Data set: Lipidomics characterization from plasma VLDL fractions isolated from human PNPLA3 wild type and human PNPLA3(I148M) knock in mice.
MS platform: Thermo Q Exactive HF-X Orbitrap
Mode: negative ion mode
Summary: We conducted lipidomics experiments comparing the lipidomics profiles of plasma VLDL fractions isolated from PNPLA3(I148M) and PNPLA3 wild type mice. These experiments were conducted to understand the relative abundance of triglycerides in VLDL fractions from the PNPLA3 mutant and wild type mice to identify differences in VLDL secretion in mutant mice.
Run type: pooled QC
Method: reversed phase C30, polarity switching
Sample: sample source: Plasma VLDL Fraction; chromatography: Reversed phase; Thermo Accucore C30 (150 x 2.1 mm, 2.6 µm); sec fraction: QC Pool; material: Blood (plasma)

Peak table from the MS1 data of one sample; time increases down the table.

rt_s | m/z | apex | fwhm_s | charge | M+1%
5 | 359.9029 | 1.0e5 | 12 | - | -
5 | 380.9313 | 1.3e5 | 24 | - | -
6 | 378.9330 | 2.6e5 | 30 | - | -
6 | 454.8000 | 1.1e5 | 12 | - | -
6 | 249.0416 | 2.5e5 | 8 | - | -
6 | 224.8034 | 1.9e5 | 55 | - | -
6 | 392.8202 | 1.9e5 | 14 | - | -
7 | 339.9045 | 2.2e5 | 56 | - | -
7 | 224.8953 | 2.5e5 | 54 | - | -
8 | 481.9240 | 1.4e5 | 34 | - | -
8 | 249.0022 | 1.5e5 | 10 | - | -
9 | 456.7978 | 1.2e5 | 21 | - | -
9 | 225.7958 | 3.4e5 | 35 | - | -
9 | 249.0495 | 3.4e5 | 8 | - | -
9 | 248.9409 | 1.7e5 | 9 | - | -
9 | 226.8009 | 1.4e5 | 55 | - | -
10 | 349.8744 | 1.5e5 | 30 | - | -
11 | 248.7304 | 1.1e5 | 3 | - | -
11 | 227.7935 | 1.0e5 | 23 | - | -
12 | 352.8543 | 1.5e5 | 1 | - | -
12 | 390.8220 | 1.1e5 | 17 | - | -
12 | 444.7711 | 1.1e5 | 6 | - | -
12 | 249.0425 | 3.4e5 | 2 | - | -
13 | 424.8887 | 3.2e5 | 47 | - | -
13 | 371.8766 | 1.7e5 | 36 | - | -
13 | 446.7686 | 1.4e5 | 23 | - | -
15 | 347.8769 | 1.9e5 | 36 | - | -
15 | 426.8866 | 1.4e5 | 46 | - | -
17 | 248.7302 | 1.0e5 | 1 | - | -
20 | 249.0422 | 3.0e5 | 4 | - | -
22 | 248.9014 | 4.0e5 | 9 | - | -
24 | 394.8911 | 1.1e5 | 4 | - | -
24 | 222.8976 | 3.7e5 | 55 | - | -
24 | 210.8973 | 1.5e5 | 54 | - | -
25 | 267.9194 | 2.9e5 | 54 | - | -
25 | 249.0020 | 1.4e5 | 24 | - | -
25 | 248.8975 | 3.0e5 | 7 | - | -
26 | 237.9306 | 1.2e5 | 3 | - | -
26 | 248.7301 | 1.3e5 | 5 | - | -
26 | 249.2138 | 9.4e4 | 3 | - | -
26 | 249.0492 | 2.8e5 | 1 | - | -
27 | 320.8869 | 1.1e5 | 38 | - | -
29 | 248.9051 | 2.8e5 | 3 | - | -
31 | 249.0509 | 1.4e5 | 2 | - | -
32 | 214.8792 | 2.6e5 | 54 | - | -
32 | 249.0488 | 3.5e5 | 10 | - | -
32 | 326.9037 | 1.3e5 | 45 | - | -
32 | 248.8885 | 1.1e5 | 15 | - | -
32 | 230.7664 | 1.1e5 | 5 | - | -
32 | 472.8344 | 1.1e5 | 12 | - | -
33 | 404.8466 | 1.3e5 | 33 | - | -
35 | 285.9092 | 1.4e5 | 33 | - | -
35 | 269.9170 | 2.0e5 | 54 | - | -
35 | 248.8978 | 3.7e5 | 2 | - | -
39 | 222.9619 | 1.1e5 | 37 | - | -
39 | 352.8543 | 1.2e5 | 22 | - | -
39 | 307.8565 | 1.2e5 | 28 | - | -
39 | 317.9658 | 9.1e4 | 22 | - | -
39 | 248.9055 | 2.6e5 | 4 | - | -
41 | 482.7897 | 9.2e4 | 5 | - | -
42 | 249.0422 | 3.4e5 | 1 | - | -
42 | 248.9974 | 1.5e5 | 7 | - | -
43 | 248.8978 | 3.6e5 | 3 | - | -
43 | 293.8855 | 1.3e5 | 30 | - | -
44 | 229.9040 | 9.9e4 | 40 | - | -
45 | 249.0412 | 2.8e5 | 2 | - | -
45 | 236.9300 | 2.4e5 | 51 | - | -
45 | 246.8528 | 1.4e5 | 43 | - | -
46 | 274.9608 | 1.7e5 | 36 | - | -
46 | 248.9044 | 3.9e5 | 4 | - | -
46 | 248.9448 | 1.7e5 | 6 | - | -
51 | 249.0494 | 3.2e5 | 2 | - | -
52 | 248.8506 | 1.5e5 | 53 | - | -
53 | 212.8952 | 1.1e5 | 53 | - | -
56 | 249.0421 | 3.5e5 | 7 | - | -
58 | 238.8582 | 3.7e5 | 2 | - | -
58 | 240.8552 | 2.4e5 | 2 | - | -
58 | 297.9083 | 2.3e5 | 2 | - | -
58 | 271.8321 | 2.4e5 | 4 | - | -
58 | 279.8182 | 1.6e5 | 4 | - | -
59 | 218.8169 | 2.6e5 | 3 | - | -
59 | 480.6926 | 2.2e5 | 2 | - | -
59 | 220.8142 | 1.9e5 | 3 | - | -
59 | 207.7837 | 1.2e5 | 12 | - | -
59 | 222.8111 | 9.5e4 | 4 | - | -
59 | 248.9449 | 2.3e5 | 15 | - | -
59 | 241.7578 | 2.0e5 | 3 | - | -
59 | 225.8827 | 1.8e5 | 3 | - | -
59 | 268.8011 | 1.2e5 | 4 | - | -
60 | 217.8962 | 3.0e5 | 3 | - | -
60 | 207.8273 | 2.0e5 | 5 | - | -
60 | 316.9607 | 1.8e5 | 7 | - | -
60 | 207.8903 | 1.8e5 | 3 | - | -
60 | 287.0026 | 1.7e5 | 6 | - | -
60 | 243.7552 | 1.7e5 | 4 | - | -
60 | 303.9140 | 1.5e5 | 9 | - | -
60 | 222.8298 | 1.3e5 | 3 | - | -
60 | 228.9028 | 1.2e5 | 3 | - | -
60 | 208.0646 | 1.2e5 | 3 | - | -
60 | 239.7606 | 1.0e5 | 4 | - | -
60 | 240.9287 | 1.0e5 | 4 | - | -
60 | 286.8622 | 9.9e4 | 4 | - | -
60 | 258.8191 | 3.7e5 | 3 | - | -
60 | 238.9318 | 3.6e5 | 3 | - | -
60 | 220.8554 | 3.4e5 | 3 | - | -
60 | 256.8223 | 3.4e5 | 3 | - | -
60 | 301.8632 | 3.1e5 | 3 | - | -
60 | 301.8266 | 3.0e5 | 2 | - | -
60 | 221.8425 | 2.8e5 | 3 | - | -
60 | 253.8268 | 2.7e5 | 3 | - | -
60 | 207.8250 | 2.6e5 | 5 | - | -
60 | 316.9487 | 2.4e5 | 5 | - | -
60 | 299.8294 | 2.4e5 | 2 | - | -
60 | 207.7807 | 2.0e5 | 5 | - | -
60 | 260.8156 | 1.4e5 | 3 | - | -
60 | 263.8531 | 1.4e5 | 2 | - | -
60 | 296.8905 | 1.4e5 | 5 | - | -
60 | 218.9652 | 1.1e5 | 5 | - | -
60 | 303.8233 | 9.8e4 | 2 | - | -
60 | 345.9065 | 9.1e4 | 5 | - | -
61 | 225.8456 | 3.7e5 | 4 | - | -
61 | 267.8479 | 3.2e5 | 3 | - | -
61 | 210.8336 | 2.7e5 | 4 | 1 | 23
61 | 306.9194 | 2.2e5 | 6 | - | -
61 | 215.9049 | 1.5e5 | 3 | - | -
61 | 351.9424 | 1.3e5 | 21 | - | -
61 | 253.8432 | 1.1e5 | 2 | - | -
61 | 231.8796 | 1.1e5 | 3 | - | -
61 | 231.9175 | 3.9e5 | 17 | - | -
61 | 343.8475 | 2.9e5 | 9 | - | -
61 | 794.9516 | 9.3e4 | 18 | - | -
62 | 349.9455 | 2.0e5 | 17 | - | -
62 | 242.9436 | 1.8e5 | 14 | - | -
62 | 365.9218 | 1.2e5 | 4 | - | -
62 | 219.8625 | 3.8e5 | 22 | - | -
63 | 258.9163 | 3.2e5 | 12 | - | -
63 | 496.8687 | 1.0e5 | 8 | - | -
63 | 216.9852 | 9.7e4 | 6 | - | -
63 | 205.7879 | 9.3e4 | 11 | - | -
63 | 257.9395 | 2.8e5 | 8 | - | -
63 | 492.8747 | 1.1e5 | 8 | - | -
64 | 214.9881 | 3.1e5 | 6 | - | -
64 | 241.9945 | 2.2e5 | 6 | - | -
64 | 520.9121 | 1.1e5 | 12 | - | -
64 | 528.8327 | 1.0e5 | 6 | - | -
64 | 494.8718 | 1.3e5 | 7 | - | -
64 | 510.8833 | 1.2e5 | 5 | - | -
64 | 460.9106 | 1.1e5 | 7 | - | -
64 | 458.9133 | 1.0e5 | 8 | - | -
64 | 222.8783 | 9.3e4 | 5 | - | -
64 | 349.8828 | 2.8e5 | 8 | - | -
64 | 241.1446 | 1.6e5 | 8 | - | -
64 | 298.9434 | 1.4e5 | 4 | - | -
64 | 508.8883 | 1.2e5 | 6 | - | -
65 | 244.9083 | 2.8e5 | 5 | - | -
65 | 351.8795 | 1.7e5 | 8 | - | -
65 | 315.0927 | 9.0e4 | 8 | - | -
65 | 246.9058 | 2.6e5 | 5 | - | -
65 | 209.8393 | 1.1e5 | 5 | - | -
66 | 399.9346 | 1.9e5 | 9 | - | -
66 | 205.8934 | 1.3e5 | 8 | - | -
66 | 207.8911 | 1.2e5 | 10 | - | -
67 | 401.9317 | 1.8e5 | 9 | - | -
67 | 279.0867 | 1.2e5 | 17 | - | -
67 | 213.8730 | 2.2e5 | 23 | - | -
68 | 206.8439 | 1.0e5 | 9 | - | -
68 | 228.1604 | 1.3e5 | 8 | - | -
68 | 371.9440 | 1.2e5 | 9 | - | -
68 | 251.0960 | 1.2e5 | 9 | - | -
69 | 363.9127 | 2.3e5 | 9 | - | -
69 | 289.9065 | 2.0e5 | 8 | - | -
69 | 369.9474 | 1.8e5 | 9 | - | -
69 | 227.0714 | 1.3e5 | 8 | - | -
69 | 211.0973 | 4.0e5 | 10 | 1 | 19
69 | 305.1189 | 2.5e5 | 12 | 1 | 25
69 | 291.9032 | 1.5e5 | 8 | - | -
69 | 411.1609 | 1.3e5 | 12 | - | -
69 | 322.9005 | 1.2e5 | 10 | - | -
69 | 362.9188 | 1.2e5 | 8 | - | -
69 | 309.8955 | 1.1e5 | 11 | - | -
69 | 360.9218 | 1.1e5 | 9 | - | -
69 | 241.7580 | 9.4e4 | 9 | - | -
70 | 250.9808 | 1.0e5 | 57 | - | -
70 | 225.7956 | 2.2e5 | 17 | - | -
70 | 271.8320 | 1.9e5 | 14 | - | -
71 | 249.0419 | 3.0e5 | 6 | - | -
71 | 267.8478 | 2.2e5 | 23 | - | -
71 | 259.8158 | 3.7e5 | 16 | - | -
71 | 447.1350 | 3.0e5 | 9 | - | -
71 | 221.8005 | 2.7e5 | 18 | - | -
71 | 219.8454 | 1.7e5 | 16 | - | -
72 | 221.8423 | 1.3e5 | 16 | - | -
72 | 279.8184 | 1.2e5 | 8 | - | -
72 | 261.8127 | 1.1e5 | 8 | - | -
73 | 307.8982 | 1.5e5 | 16 | - | -
73 | 320.9034 | 1.4e5 | 11 | - | -
73 | 323.9415 | 2.1e5 | 7 | - | -
73 | 299.9055 | 1.7e5 | 13 | - | -
73 | 287.8506 | 1.3e5 | 9 | - | -
73 | 269.8445 | 9.4e4 | 14 | - | -
